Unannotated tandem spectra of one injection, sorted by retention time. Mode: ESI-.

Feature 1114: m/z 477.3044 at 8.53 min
389.2556 (5.1), 475.3419 (8.2), 477.3028 (100.0).

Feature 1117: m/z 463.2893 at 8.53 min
463.2898 (100.0).

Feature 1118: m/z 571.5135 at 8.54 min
126.9052 (5.2), 219.0878 (1.7), 240.9668 (1.8), 241.2171 (100.0), 242.2211 (9.2), 253.2061 (1.6).

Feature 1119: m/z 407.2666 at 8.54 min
241.2159 (24.1), 290.2188 (21.8), 389.2545 (100.0), 390.2618 (29.4).

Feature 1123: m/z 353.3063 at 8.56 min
335.2961 (8.1), 353.3066 (100.0).

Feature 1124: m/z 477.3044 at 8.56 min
199.1651 (14.6), 477.3040 (100.0).

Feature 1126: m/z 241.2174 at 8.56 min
112.9848 (2.3), 241.2176 (100.0).

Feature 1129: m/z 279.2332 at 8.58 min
261.2275 (1.5), 279.2326 (100.0).

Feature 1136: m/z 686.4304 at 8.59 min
126.9049 (100.0), 141.0541 (11.8), 279.2331 (15.8), 301.2213 (12.1), 686.4290 (46.3), 686.4344 (46.3).

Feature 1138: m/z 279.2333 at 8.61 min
193.0708 (2.4), 279.2337 (100.0).

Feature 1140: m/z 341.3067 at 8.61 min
295.3007 (6.2), 341.3071 (100.0).

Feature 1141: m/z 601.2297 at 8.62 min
124.9244 (67.4), 126.9037 (43.8), 126.9238 (100.0), 269.2509 (31.0).

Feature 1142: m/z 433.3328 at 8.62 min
109.0658 (31.7), 226.0533 (29.4), 371.3311 (31.0), 397.3344 (31.7), 415.3232 (100.0), 416.3253 (38.1), 433.3373 (81.0).

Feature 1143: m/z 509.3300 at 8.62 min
273.5284 (22.4), 509.3350 (100.0).

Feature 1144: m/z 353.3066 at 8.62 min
353.3063 (100.0).

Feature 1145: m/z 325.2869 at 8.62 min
279.2336 (100.0), 280.2391 (20.4), 297.2866 (18.9), 297.2931 (14.5).

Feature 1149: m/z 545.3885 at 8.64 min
241.2167 (25.1), 465.4379 (15.7), 467.2319 (12.6), 469.2392 (9.0), 545.3880 (100.0).

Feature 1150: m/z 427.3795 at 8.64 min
233.1048 (34.3), 365.1654 (48.1), 409.3627 (36.1), 427.3831 (100.0).

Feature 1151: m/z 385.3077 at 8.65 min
325.2856 (100.0).

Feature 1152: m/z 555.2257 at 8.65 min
103.0006 (73.7), 126.9044 (82.5), 227.2022 (100.0), 267.2636 (77.2), 381.8092 (77.2).

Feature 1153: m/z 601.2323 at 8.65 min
124.9240 (100.0), 126.9058 (47.3), 126.9238 (66.8), 269.2519 (18.3), 271.2274 (76.4), 272.2302 (16.2).

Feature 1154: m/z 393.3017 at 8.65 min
392.4611 (100.0).

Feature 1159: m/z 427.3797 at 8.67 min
365.1671 (40.0), 427.3782 (100.0).

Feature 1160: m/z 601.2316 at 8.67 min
112.9862 (19.8), 124.9241 (100.0), 126.9039 (38.5), 126.9219 (51.9), 271.2300 (24.8).

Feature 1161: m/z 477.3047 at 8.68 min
436.3528 (1.6), 474.3859 (1.5), 475.3461 (2.5), 475.3890 (1.5), 477.3047 (100.0).

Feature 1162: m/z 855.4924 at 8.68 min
126.9063 (23.1), 301.2162 (30.4), 855.4949 (100.0).

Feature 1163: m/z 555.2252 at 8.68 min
406.7513 (100.0).

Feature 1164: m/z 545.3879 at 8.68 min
241.2173 (41.9), 468.2367 (25.8), 545.3859 (100.0).

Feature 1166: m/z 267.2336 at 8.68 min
156.8465 (45.5), 267.2337 (100.0).

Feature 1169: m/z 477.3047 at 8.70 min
113.0609 (0.9), 224.9977 (0.7), 477.3042 (100.0).

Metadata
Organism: Asparagopsis taxiformis
Instrument: Bruker timsTOF
Time: Summer
Material: gametophyte thalli
Sampling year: 2021
Sample: fractiontype: H'; temp: 29
Title: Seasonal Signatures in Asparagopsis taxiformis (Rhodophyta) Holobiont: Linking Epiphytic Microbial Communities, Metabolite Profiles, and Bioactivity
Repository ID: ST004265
